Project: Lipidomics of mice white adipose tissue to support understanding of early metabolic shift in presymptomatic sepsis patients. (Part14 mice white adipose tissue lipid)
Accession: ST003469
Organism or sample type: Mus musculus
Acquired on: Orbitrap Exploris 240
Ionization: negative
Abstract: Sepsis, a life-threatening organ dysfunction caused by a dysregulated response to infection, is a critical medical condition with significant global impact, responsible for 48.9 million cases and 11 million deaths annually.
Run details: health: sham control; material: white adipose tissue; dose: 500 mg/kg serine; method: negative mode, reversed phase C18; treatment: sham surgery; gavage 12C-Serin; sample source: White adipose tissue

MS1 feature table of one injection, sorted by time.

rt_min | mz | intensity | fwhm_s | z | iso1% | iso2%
5.46 | 830.103 | 1.1e5 | 7 | - | - | -
5.46 | 856.180 | 8.9e4 | 5 | 1 | 80 | 51
5.47 | 1020.018 | 3.1e5 | 6 | 1 | 74 | 53
5.47 | 1007.148 | 2.6e5 | 5 | 1 | 91 | 90
5.47 | 931.130 | 1.8e5 | 5 | 1 | 61 | 47
5.47 | 1038.077 | 1.2e5 | 6 | 1 | 78 | 73
5.47 | 872.052 | 9.4e4 | 6 | 1 | 70 | 107
5.48 | 848.150 | 1.2e5 | 6 | 1 | 46 | -
5.49 | 884.053 | 1.7e5 | 27 | - | - | -
5.49 | 882.058 | 1.3e5 | 6 | 1 | 84 | -
5.55 | 223.839 | 1.0e5 | 47 | - | - | -
5.57 | 209.834 | 2.1e5 | 76 | - | - | -
5.57 | 232.764 | 1.1e5 | 57 | - | - | -
5.58 | 789.145 | 1.6e5 | 6 | 1 | 73 | 56
5.59 | 857.131 | 4.6e5 | 5 | 1 | 70 | -
5.59 | 779.115 | 4.0e5 | 6 | 1 | 72 | 93
5.59 | 806.135 | 3.7e5 | 5 | 1 | 66 | 61
5.59 | 892.081 | 2.4e5 | 8 | 1 | 77 | -
5.59 | 876.038 | 1.7e5 | 5 | 1 | 75 | -
5.59 | 895.084 | 1.3e5 | 9 | 1 | 78 | 38
5.59 | 891.007 | 1.2e5 | 5 | 1 | 51 | 91
5.59 | 902.038 | 9.4e4 | 5 | 1 | 66 | 27
5.59 | 833.035 | 8.7e4 | 5 | 1 | 79 | 94
5.60 | 866.008 | 1.2e5 | 6 | 1 | 70 | -
5.60 | 902.114 | 1.1e5 | 6 | - | - | -
5.60 | 901.036 | 9.9e4 | 6 | - | - | -
5.60 | 815.139 | 9.0e4 | 5 | 1 | 68 | 68
5.64 | 261.892 | 2.3e5 | 77 | - | - | -
5.64 | 494.106 | 1.0e5 | 71 | - | - | -
5.65 | 205.840 | 5.8e5 | 76 | - | - | -
5.65 | 215.868 | 4.1e5 | 77 | - | - | -
5.65 | 217.866 | 2.8e5 | 77 | - | - | -
5.65 | 229.920 | 2.6e5 | 76 | - | - | -
5.65 | 225.897 | 2.2e5 | 78 | - | - | -
5.65 | 204.974 | 1.2e5 | 50 | - | - | -
5.66 | 207.837 | 5.8e5 | 77 | - | - | -
5.68 | 239.949 | 1.9e5 | 79 | - | - | -
5.70 | 1008.149 | 1.3e5 | 10 | - | - | -
5.71 | 1028.049 | 6.1e5 | 7 | 1 | 89 | 107
5.71 | 893.155 | 5.5e5 | 9 | 1 | 80 | 74
5.71 | 1020.018 | 3.9e5 | 7 | 1 | 70 | 59
5.71 | 1009.124 | 3.1e5 | 7 | 1 | 90 | 75
5.71 | 1018.020 | 2.9e5 | 7 | 1 | 78 | -
5.71 | 1039.078 | 2.1e5 | 6 | 1 | 77 | 50
5.71 | 1038.077 | 2.0e5 | 6 | - | - | -
5.71 | 956.153 | 1.1e5 | 7 | 1 | 86 | 70
5.71 | 931.130 | 9.7e4 | 7 | 1 | 62 | -
5.72 | 1007.148 | 1.2e5 | 10 | - | - | -
5.76 | 297.869 | 9.3e4 | 75 | - | - | -
5.78 | 868.003 | 1.8e5 | 7 | 1 | 62 | -
5.79 | 829.115 | 5.8e5 | 6 | 1 | 69 | 58
5.79 | 829.980 | 3.9e5 | 6 | 1 | 50 | 54
5.79 | 827.982 | 2.6e5 | 6 | 1 | 75 | -
5.79 | 870.001 | 2.1e5 | 6 | 1 | 53 | 50
5.79 | 263.889 | 1.5e5 | 77 | - | - | -
5.79 | 858.068 | 1.1e5 | 6 | 1 | 45 | 35
5.79 | 860.110 | 1.1e5 | 5 | 1 | 75 | -
5.79 | 862.096 | 1.0e5 | 7 | 1 | 61 | 64
5.79 | 882.060 | 1.0e5 | 11 | 1 | 66 | -
5.79 | 760.492 | 9.8e4 | 6 | 1 | 76 | -
5.79 | 789.144 | 9.0e4 | 5 | 1 | 76 | 44
5.80 | 848.040 | 5.7e5 | 6 | 1 | 64 | 79
5.80 | 937.999 | 1.3e5 | 5 | 1 | 84 | 97
5.81 | 863.163 | 1.7e5 | 5 | 1 | 72 | 63
5.81 | 952.051 | 1.5e5 | 5 | 1 | 87 | 92
5.81 | 817.157 | 9.5e4 | 7 | - | - | -
5.82 | 944.021 | 1.6e5 | 5 | 1 | 70 | 56
5.82 | 942.024 | 1.2e5 | 5 | 1 | 80 | -
5.82 | 979.131 | 8.8e4 | 5 | 1 | 73 | 64
5.88 | 929.132 | 2.0e5 | 6 | 1 | 85 | -
5.89 | 1020.018 | 7.6e5 | 7 | 1 | 68 | 58
5.89 | 1018.020 | 6.1e5 | 7 | 1 | 88 | -
5.89 | 1009.124 | 5.9e5 | 7 | 1 | 87 | 70
5.89 | 803.105 | 5.1e5 | 7 | 1 | 76 | 60
5.89 | 1038.078 | 3.5e5 | 7 | 1 | 85 | 79
5.89 | 931.130 | 2.4e5 | 7 | 1 | 64 | 43
5.89 | 956.151 | 2.0e5 | 7 | 1 | 85 | 80
5.89 | 299.002 | 1.7e5 | 79 | - | - | -
5.89 | 1026.060 | 8.9e4 | 5 | 1 | 75 | -
5.90 | 1007.148 | 2.8e5 | 7 | 1 | 88 | -
5.92 | 769.148 | 7.4e5 | 6 | 1 | 66 | 46
5.92 | 770.013 | 5.3e5 | 5 | 1 | 55 | 59
5.92 | 768.016 | 4.4e5 | 5 | 1 | 61 | -
5.92 | 669.494 | 1.3e5 | 11 | 1 | 38 | -
5.93 | 788.073 | 5.9e5 | 6 | 1 | 61 | 76
5.93 | 892.086 | 1.7e5 | 11 | 1 | 74 | -
5.93 | 798.101 | 1.3e5 | 5 | 1 | 64 | 43
5.99 | 939.160 | 1.3e5 | 7 | 1 | 78 | 87
6.00 | 562.184 | 9.7e4 | 7 | - | - | -
6.01 | 914.009 | 1.1e5 | 7 | - | - | -
6.01 | 905.113 | 9.7e4 | 6 | 1 | 47 | 57
6.01 | 928.017 | 9.4e4 | 5 | 1 | 39 | -
6.02 | 888.061 | 6.3e5 | 6 | 1 | 69 | 60
6.02 | 806.135 | 5.3e5 | 6 | 1 | 76 | 57
6.02 | 695.510 | 3.7e5 | 13 | 1 | 41 | 13
6.02 | 905.978 | 2.3e5 | 5 | 1 | 57 | 52
6.02 | 876.039 | 1.9e5 | 6 | 1 | 55 | -
6.02 | 891.012 | 1.6e5 | 5 | - | - | -
6.02 | 892.010 | 1.5e5 | 5 | - | - | -
6.02 | 831.113 | 1.2e5 | 6 | - | - | -
